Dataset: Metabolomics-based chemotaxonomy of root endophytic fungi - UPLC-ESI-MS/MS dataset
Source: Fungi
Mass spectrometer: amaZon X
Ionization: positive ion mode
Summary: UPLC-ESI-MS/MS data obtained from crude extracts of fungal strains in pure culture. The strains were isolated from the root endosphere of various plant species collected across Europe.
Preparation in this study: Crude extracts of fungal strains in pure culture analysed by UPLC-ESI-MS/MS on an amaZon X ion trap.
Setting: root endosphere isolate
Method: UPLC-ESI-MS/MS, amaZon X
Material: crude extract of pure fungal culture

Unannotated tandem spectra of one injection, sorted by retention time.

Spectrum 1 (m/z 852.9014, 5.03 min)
strong (>30%): 706.4233 707.4211 398.1953
medium (5-30%): 708.4006 706.6305 399.1346
weak (<5%): 709.3884 380.1386 707.6650 850.6736 381.2156 400.1581 560.2803 834.2211 561.3103 708.6611

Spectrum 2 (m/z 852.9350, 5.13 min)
strong (>30%): 706.3691 707.3792
medium (5-30%): 573.8711 708.3645 398.0390 706.6063 577.8350 804.9611 707.6223 589.0222 562.2719 464.8966 310.2116 620.9926 414.1157 818.1781
weak (<5%): 834.4282 523.8905 478.0533 834.9598 600.3097 590.0215

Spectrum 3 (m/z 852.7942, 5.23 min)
strong (>30%): 586.9557 588.0233
medium (5-30%): 588.9323 707.2809 706.2376 706.4490 585.9893 581.9402 833.2770 585.0645 585.7788 835.3695 380.2009 589.9082 640.8209 707.4465 834.0852 588.2486 832.7713 500.8661 688.3230 613.9283

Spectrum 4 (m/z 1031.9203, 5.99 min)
strong (>30%): 546.9458 548.9432
medium (5-30%): 547.9492 419.8486
weak (<5%): 359.7946 421.8099 420.8567 527.1780 1012.2667 361.8940 985.5019 1013.3162 459.8612 543.1464 507.1471 949.9021 995.5997 888.2094

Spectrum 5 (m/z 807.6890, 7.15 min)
strong (>30%): 665.2977 552.1658 666.2950
medium (5-30%): 553.1228 383.0539 408.9937 437.0388 667.3435 401.0589 736.3607 255.9558 554.1252 737.3293
weak (<5%): 291.9583 383.9510 386.9126 422.9763 746.3694 790.3220 699.1337 748.2892 394.8968

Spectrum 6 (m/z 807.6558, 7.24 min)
strong (>30%): 665.2861 789.3096 666.1860 552.1190 497.1626 742.2711 790.2202
medium (5-30%): 679.2891 788.2314 366.8817 477.9905 256.0717 383.0885 387.1154 771.3535 743.2207 753.3969 436.2819 729.1185 566.1801 790.4957 762.8986

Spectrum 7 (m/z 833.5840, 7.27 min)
strong (>30%): 769.3314 770.3096
medium (5-30%): 771.3369 815.2523 816.3876
weak (<5%): 814.1945 525.6483 798.3400 817.2011 581.9127 514.1780

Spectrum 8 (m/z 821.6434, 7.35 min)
strong (>30%): 679.3425 566.1718 803.3511 680.3764
medium (5-30%): 804.3030 802.1313 567.1592 802.4055 383.1335 509.1002 751.2766 401.0931 784.3024 750.3348 409.1043 567.3427 291.9424 568.1853 510.0112 613.0943 681.3195 437.0219

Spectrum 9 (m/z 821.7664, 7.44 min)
strong (>30%): 679.3143 680.3040 804.4030 566.1249 792.2643 805.4485 383.0881 803.3740 786.2977
medium (5-30%): 437.1592 567.1207 409.0218 802.3163 791.2709 350.0519 541.5549 400.9649 767.3789 549.0815 752.2238 802.1000 774.4896

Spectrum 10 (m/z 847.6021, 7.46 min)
strong (>30%): 783.3474 784.3124
medium (5-30%): 785.3500 755.2828
weak (<5%): 756.4143 754.4380 756.2020 830.2880 614.2156 817.1757 828.2836 829.2812 831.2922 799.3241 802.3700

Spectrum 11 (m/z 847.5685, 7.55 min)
strong (>30%): 783.3243 784.3090
medium (5-30%): 785.2786
weak (<5%): 755.3691 756.2051 756.5245

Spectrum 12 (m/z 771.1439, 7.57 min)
strong (>30%): 751.4145 458.9913 754.3032 721.1487 338.8984 752.3196 667.0859 733.2933 425.8735 736.2565 504.0566 611.2094 608.2094 717.1940 430.8968 740.8972 752.0225
medium (5-30%): 238.8653 502.9295 558.1472 424.9320 571.3037

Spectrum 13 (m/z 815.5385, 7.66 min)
strong (>30%): 787.3916 667.2557 788.3667
medium (5-30%): 702.2337 573.1157 750.3748 798.2767 704.2950 751.2943 797.2189 311.9221 703.2481 424.9846 789.3606 684.2189 796.3384 574.1182 695.2772 677.2405 751.4503 658.1797 729.3741

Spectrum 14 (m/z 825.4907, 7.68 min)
strong (>30%): 534.1155 761.3134 806.4497
medium (5-30%): 762.3501 535.1409 807.4396 807.2382 808.2085 366.9634 683.2812 470.1299 536.2295 497.1352 774.4908 445.4093 780.4327 437.0299 763.2701 516.9545 794.2335 404.9595 696.0898

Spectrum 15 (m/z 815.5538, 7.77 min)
strong (>30%): 787.3560 797.1999 788.3580
medium (5-30%): 798.2097 779.2396 796.2022 702.1348 703.2543 492.9807 751.3205 781.2086 704.2189 750.4285 702.3350 409.0807 780.1473 799.0943 688.4351 667.2201 799.3325 573.1400 574.0685

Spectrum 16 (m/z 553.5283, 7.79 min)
strong (>30%): 426.0092 312.9015 330.9225 455.0311 329.9960
medium (5-30%): 398.0522 313.0480 426.8365 526.0815 223.9457 535.1470 509.0992 427.0327 224.9637 331.9486 327.9281 355.8983 386.9907 414.1784 525.2046 278.0843 379.9759

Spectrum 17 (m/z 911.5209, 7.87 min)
strong (>30%): 722.9369 723.2569 626.0233
medium (5-30%): 436.9648 723.5820 722.3265 438.0004 721.2153 720.6832 702.0827
weak (<5%): 668.9410 495.1826 669.2458 625.0302 669.6400 720.9948 702.3780 627.0662 721.4000 497.1001 703.1409 668.5248

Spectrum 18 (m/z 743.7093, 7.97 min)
strong (>30%): 715.3152 422.9943 630.1903 716.2739
medium (5-30%): 631.1865 423.9774 512.1263 675.1772 395.1128 717.3063 353.0783 354.9589 219.9216 676.2198
weak (<5%): 674.9410 425.0219 725.1983 338.9775 239.8695 698.3564 632.1817 607.1713

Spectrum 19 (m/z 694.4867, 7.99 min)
strong (>30%): 676.1990 634.0255 677.1849 461.8967 332.8969 334.0831 284.9072
medium (5-30%): 676.8891 627.1782 525.0487 633.1177 649.4299 528.0540 541.9907 352.9594 605.3547 646.8981 385.2092 377.9280 630.2823 650.2093 384.2097

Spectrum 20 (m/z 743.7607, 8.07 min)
strong (>30%): 715.2947 630.2109 716.3206 631.1927
medium (5-30%): 422.9671 717.2780 675.1113 616.2148 700.3332 726.3300 394.9122 686.3764 663.1787 430.9768 588.2310 725.3452
weak (<5%): 318.1725 582.0849 697.2641 314.0361 727.2000 422.2738

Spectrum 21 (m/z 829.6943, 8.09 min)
strong (>30%): 801.4113 802.3642 702.3024
medium (5-30%): 704.2643 573.1490 716.2665 703.3036 743.3207 763.4124 803.3637 684.2859 764.3569 587.1167 698.4213 799.4052 717.2544 718.2814 811.3441 574.2030 438.9972 590.1890 744.3561

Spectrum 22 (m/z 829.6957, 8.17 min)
strong (>30%): 801.3911 802.3825
medium (5-30%): 702.2640 716.3265 803.3509 703.2873 573.1475 704.2756 764.3333 811.3612 715.2677 743.4288 684.2275 810.3611 439.0385 717.3616 588.2435 785.4115 718.3330 744.3344 681.2926
weak (<5%): 574.1711

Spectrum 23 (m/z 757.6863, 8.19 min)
strong (>30%): 729.3112 644.2212 730.2997
medium (5-30%): 645.2034 353.0095 686.3278 731.3298 630.1911
weak (<5%): 573.1454 687.3689 616.1843 587.1143 239.9443 367.0261 711.3444 740.2379 354.0297 631.1822 739.2268 658.2053 626.0873 591.1398

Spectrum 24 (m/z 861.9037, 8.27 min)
strong (>30%): 797.3882 798.3276
medium (5-30%): 799.3125
weak (<5%): 844.4387 755.3054 409.0677

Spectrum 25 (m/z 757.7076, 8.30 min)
strong (>30%): 729.3261 630.1967 730.3290
medium (5-30%): 631.1762 644.2056 731.3018 367.0070
weak (<5%): 632.2018 645.2132 555.1455 239.9507 352.9683 573.1422 338.9135 574.1780 700.2870 701.3212 591.3053 711.3267 739.3661 658.2751 657.2969

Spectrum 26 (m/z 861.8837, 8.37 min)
strong (>30%): 797.3615 798.3470
medium (5-30%): 799.3674
weak (<5%): 843.4537 844.2715 829.4464 842.3536 825.2936 814.3846 830.3821 751.2141 845.2100 726.6800 755.3977 497.9247 616.3906 750.2529 735.3344 616.0005 614.0531 841.6620 734.2674

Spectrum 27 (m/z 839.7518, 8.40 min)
strong (>30%): 821.4136 793.3489 822.4139 820.2697 548.1411 584.1859
medium (5-30%): 775.3167 794.3195 804.3007 803.4903 402.7729 585.2004 350.8972 403.8935 382.9315 789.1471 790.3345 625.1786 795.2921 811.3118 822.0200 761.0843

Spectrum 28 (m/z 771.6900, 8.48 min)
strong (>30%): 743.3695 744.3586
medium (5-30%): 700.2996 658.2202 701.2703 745.3748 587.1883 686.2759 672.1879 367.0445 409.0186 654.1997 702.3195 659.1857 295.9413 588.1960
weak (<5%): 687.2742 753.2908 673.2659 559.1698 545.1062 752.3245

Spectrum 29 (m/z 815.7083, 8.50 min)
strong (>30%): 702.2750 757.3513 709.2872 787.3747 703.2540
medium (5-30%): 797.3666 710.2625 798.3979 758.2789 688.2141 566.1591 788.4468 743.2533 689.2134 796.3950 589.1475 799.3263 409.0486 575.1189 771.3916 556.2192 462.0406

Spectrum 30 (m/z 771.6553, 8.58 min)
strong (>30%): 743.3646 744.3308
medium (5-30%): 644.2529 700.2890 645.1934 745.3372 658.2452 672.2657 701.3008 559.1538 686.2273 587.1910 538.2125 367.0244
weak (<5%): 605.2319 573.1584 381.0127 753.3580 659.1826 545.0937 588.2358 687.2337

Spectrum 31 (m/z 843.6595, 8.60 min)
strong (>30%): 815.4169 716.3218 816.4331
medium (5-30%): 717.2644 587.1500 757.3725 698.2687 814.4303 824.3441 588.2198 715.2162 825.4305 817.3384 729.3849 714.2064 700.2590 799.4248 604.1680 826.3914 718.2516 730.3706 438.9924

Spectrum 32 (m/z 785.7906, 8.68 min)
strong (>30%): 757.4205 758.3709
medium (5-30%): 672.2935 686.3093 552.1553 759.3528 395.0408 573.1910 687.2744 673.2341 559.1833
weak (<5%): 439.0574 619.2709 409.0834 574.1772 576.1628 553.1262 296.0032 506.1218 658.4150 560.1564 644.2632

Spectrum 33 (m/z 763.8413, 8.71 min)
strong (>30%): 472.1562
medium (5-30%): 473.1245 508.1178 735.3807 355.0624 480.0931 373.0782 736.3599 409.0328 291.9948 579.2073 256.0038 650.2789
weak (<5%): 745.3358 509.1068 454.1213 664.3201 481.0891 369.0500 410.0145 387.0920 737.4113

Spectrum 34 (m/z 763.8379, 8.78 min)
strong (>30%): 472.1254
medium (5-30%): 473.0981 508.1463 373.0205 735.3647 355.0655 480.0392 409.0182 291.9677 509.0877
weak (<5%): 650.2255 327.0798 736.3248 454.0706 746.3220 256.0044 745.3422 579.1987 664.2736 737.3695 466.0242 448.0363

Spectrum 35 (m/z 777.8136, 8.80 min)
strong (>30%): 486.1251 522.1361
medium (5-30%): 423.0490 487.1096 355.0827 749.3709 523.1128 468.1158 291.9953 387.1004 256.0480 327.1161 395.0552 750.3998 593.1930 469.1210 369.1013 423.9991
weak (<5%): 356.0306 373.0817 635.2365 396.0771

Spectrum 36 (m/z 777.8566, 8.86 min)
strong (>30%): 486.1183 522.1124
medium (5-30%): 355.0526 422.9936 487.1143 749.4189 523.0677 468.1344 395.0170 292.0200 327.0531 635.2250 593.2330 256.0128 424.0124 373.0817 750.3217 387.0362
weak (<5%): 356.0917 369.0079 594.2281 469.1906

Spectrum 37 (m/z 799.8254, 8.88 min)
strong (>30%): 771.4171 686.3229 772.3658 573.1788 687.2811
medium (5-30%): 574.1674 773.3838 409.0536 296.0267 688.3239 590.1833
weak (<5%): 701.2590 591.1630 555.1788 395.0285 502.1058 575.2156 503.0979 755.4043 570.2207 756.2570 556.1454

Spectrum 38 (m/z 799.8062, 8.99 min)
strong (>30%): 771.4227 686.3076 772.3467 687.2766
medium (5-30%): 573.1823 773.3893 409.0520 574.2166 296.0422 590.1940 688.2924 502.0968
weak (<5%): 701.2668 395.0528 555.1147 410.0571 755.4540 575.1587 591.1974 658.2945 668.2253 672.2690

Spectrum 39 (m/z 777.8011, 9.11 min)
strong (>30%): 486.1468
medium (5-30%): 487.1544 522.1121 355.1032 387.0645 291.9889 369.0335 373.0566 468.0908 749.3577
weak (<5%): 256.0206 750.3563 422.9919 523.0982 341.0698 664.3331 480.0942 494.0414 309.9585 408.9965 394.9933 593.2003

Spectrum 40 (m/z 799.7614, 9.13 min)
strong (>30%): 771.4048 772.3693 686.2784
medium (5-30%): 573.1587 687.3009 773.3613 409.0310 700.3132 574.1558
weak (<5%): 395.0694 296.0198 701.3023 672.2253 552.1658 410.0841 688.2843 640.2385 559.1357 673.3005 755.4627 658.2950 506.0977

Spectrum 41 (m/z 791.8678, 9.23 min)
strong (>30%): 500.1768 536.1669
medium (5-30%): 501.1576 423.0204 763.4109 537.1406 482.1358 369.0793 291.9880 764.3968 437.0768 355.0460 387.0809 256.0710 395.0490 409.0961 607.1819
weak (<5%): 292.9851 678.2233 649.2504 483.1231 502.1565

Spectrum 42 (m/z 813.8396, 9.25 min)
strong (>30%): 785.4153 786.3921 686.2905 700.2928
medium (5-30%): 687.2913 587.1718 701.3046 787.3875 573.1475 296.0025 409.0807 574.1797
weak (<5%): 423.1209 588.2078 715.2908 688.2957 769.4233 590.2125 702.2469 502.0653 591.1644 297.0178

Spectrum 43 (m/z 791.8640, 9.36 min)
strong (>30%): 500.1487 536.1580
medium (5-30%): 501.1628 355.0947 763.4239 482.1479 537.1282 437.0548 292.0116 369.1244 423.0694 409.0588 256.0223 764.3813 607.1729 327.1042 401.1530
weak (<5%): 373.0660 387.0325 438.0583 483.1079 293.0082

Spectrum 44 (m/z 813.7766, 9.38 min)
strong (>30%): 785.4342 786.4106 686.3110
medium (5-30%): 700.2895 573.1929 687.2834 701.2957 574.1614 787.4224 587.1816 296.0615 423.0975 715.3281
weak (<5%): 409.0602 588.2114 590.2261 688.2628 394.9964 658.2475 591.1691 702.3400 769.5013

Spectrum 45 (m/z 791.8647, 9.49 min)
strong (>30%): 500.1554
medium (5-30%): 536.1370 501.1671 355.0510 437.0125 763.4418 482.1060 291.9727 537.1370 387.0704 256.0192 409.0223
weak (<5%): 607.1700 423.0419 369.0723 327.0626 764.3026 401.0197 649.2773 356.0459 424.0118 502.2492

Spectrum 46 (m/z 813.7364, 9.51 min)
strong (>30%): 785.4307 786.4142 686.3114
medium (5-30%): 700.3009 573.1587 687.3412 787.4116 409.0412 701.3234 423.1007 574.1475 587.1917
weak (<5%): 296.0339 688.2671 715.3083 658.3067 590.1975 502.0313 555.1324 702.2408 588.2197 770.4274

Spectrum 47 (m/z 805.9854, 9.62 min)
strong (>30%): 514.1896 550.1804
medium (5-30%): 515.1643 437.0199 369.0530 551.1617 777.4124 496.2045 409.1064 387.0536 291.9913 401.0933 383.0501 778.3830 256.0201 497.1832 341.0817 621.2105
weak (<5%): 663.3182 678.2393 438.0484 370.0828

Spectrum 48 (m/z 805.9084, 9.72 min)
strong (>30%): 514.2034 550.1978
medium (5-30%): 515.1928 369.0753 437.0475 777.4166 551.1733 496.1818 292.0233 409.0942 383.0881 401.1439 256.0461 778.4183 621.3215 387.0564 438.0497 341.0681 370.0749
weak (<5%): 663.2825 497.1893 410.0644

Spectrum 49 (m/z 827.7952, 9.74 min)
strong (>30%): 799.5005 700.3450 800.4199 587.2222 701.3151
medium (5-30%): 588.2072 801.4801 604.2599 423.0866 702.3376 516.1182 296.0193 729.3990
weak (<5%): 605.2570 409.1203 714.3337 569.1987 783.4668 589.1901 713.3090 498.1270 517.2090

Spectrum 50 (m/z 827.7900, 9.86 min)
strong (>30%): 799.4371 700.3221 800.4182
medium (5-30%): 587.2025 701.3231 801.4340 588.1760 423.0524 604.2172 296.0074 516.1217 702.3084
weak (<5%): 729.3720 672.3344 783.4424 730.3712 409.0620 605.1616 713.3247 714.2782 569.1488 589.2877

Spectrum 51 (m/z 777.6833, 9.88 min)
strong (>30%): 486.0998 292.0009
medium (5-30%): 355.0143 749.4064 423.0271 537.1038 750.2644 436.9761 759.3884 408.9601 400.9865 536.0903 468.1047 422.7765 760.2939 522.1432 664.1486 746.2829 750.4584 650.2980 605.2871 487.0202

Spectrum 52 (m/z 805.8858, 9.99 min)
strong (>30%): 514.2032 550.1562
medium (5-30%): 515.1713 369.0624 437.0379 551.1793 777.4053 291.9861 409.0367 778.3895 383.0615 496.1457 401.0800 341.0989 370.0970 256.0502 387.0390 621.2209
weak (<5%): 678.2379 663.3176 497.1656 552.1436

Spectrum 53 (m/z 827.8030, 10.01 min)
strong (>30%): 799.4717 700.3358 800.4030
medium (5-30%): 587.1927 701.2695 588.1510 423.0955 801.4724 296.0163 702.2773 714.3314 604.1844
weak (<5%): 516.1067 729.3303 409.0758 605.1516 673.2933 569.1287 570.1938 589.1887 498.1181 713.3107

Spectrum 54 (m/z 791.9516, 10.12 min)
strong (>30%): 500.1707
medium (5-30%): 763.4093 550.1713 501.1703 355.0553 437.0388 764.3943 327.0796 373.1017 292.0041 482.1616 664.3191 551.1458 409.0987 369.1067 242.0281 773.4051 356.0458 310.0109 438.0036 387.0635 410.0215

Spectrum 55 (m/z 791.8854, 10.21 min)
strong (>30%): 500.1543 550.1614 763.4082 437.0391
medium (5-30%): 501.1053 355.0548 327.0917 292.0149 551.1520 664.2479 482.1703 409.0226 764.4356 373.0289 369.0619 241.9963 438.0121 309.9783 387.0437 621.2491 773.4341
weak (<5%): 483.1765

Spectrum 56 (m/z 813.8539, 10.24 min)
strong (>30%): 785.4081 686.2883 573.1514 786.3764 687.2891
medium (5-30%): 574.1604 590.1974 715.3463 787.3901 591.1437 688.2645 700.3148 769.3948 716.3159 498.0796
weak (<5%): 395.0974 575.2142 672.2905 756.3580 409.0606 281.9892 658.3475

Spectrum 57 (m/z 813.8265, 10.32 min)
strong (>30%): 785.4190 686.2797 573.1536 786.3948
medium (5-30%): 687.2979 574.2028 590.2172 700.2887 715.2914 787.3970 591.1494 395.0318 688.2382 658.3034
weak (<5%): 769.4126 575.1741 701.3241 408.9936 756.4427 716.3707 545.0893 282.0620

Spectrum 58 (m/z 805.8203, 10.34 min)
strong (>30%): 514.1733 550.1784
medium (5-30%): 787.3499 515.1818 369.0506 777.4147 437.0129 621.2162 788.4243 292.0500 496.1502 778.4838 409.0430 256.0214 622.1934 387.0723 678.2357 401.0971 341.0659 551.1368 536.1513
weak (<5%): 663.2734

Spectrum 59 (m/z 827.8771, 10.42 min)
strong (>30%): 799.4576 700.3386 800.4037 701.2796
medium (5-30%): 587.1875 498.0837 801.4243 604.2637 729.3804 588.1621 714.3150 702.3192 423.1042 569.1821 516.1521 295.9815
weak (<5%): 310.0515 672.2805 409.1061 570.1631 499.1144 715.2545

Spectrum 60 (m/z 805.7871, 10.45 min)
strong (>30%): 514.1766 621.2505 777.4310 550.1658
medium (5-30%): 536.1527 515.1687 622.2405 437.0366 787.4266 291.9593 369.0780 415.0428 649.2812 496.1457 778.4988 409.0895 494.0752 720.2933 551.2545 256.0354 786.3177 401.0993

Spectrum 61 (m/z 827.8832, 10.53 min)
strong (>30%): 799.4432 700.3141 800.4037 714.3206
medium (5-30%): 701.3123 587.1936 801.4497 715.3412 423.0776 588.1561 512.1166 601.1731 729.3506 498.0885
weak (<5%): 296.0005 604.2153 516.1479 702.2762 672.3205 589.1572 513.1324 602.2355

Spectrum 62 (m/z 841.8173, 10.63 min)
strong (>30%): 813.4940 714.3593 814.4412 715.3531
medium (5-30%): 601.2087 815.4097 583.2169 516.1376 437.0879 602.2179 797.4358 310.0353 512.1099 839.5683 743.3690
weak (<5%): 618.2393 716.3334 517.1078 584.1698 686.3221 744.3890 423.0179

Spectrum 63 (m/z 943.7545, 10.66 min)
strong (>30%): 483.1088 466.9862 468.0513 924.4998 925.2360 498.1388 926.5196 482.0027 499.0136 465.0544
medium (5-30%): 481.1132 484.0432 497.1292 770.3713 695.2156 466.0338 907.6042 467.0993 925.4877 487.0045 503.0682 488.1743
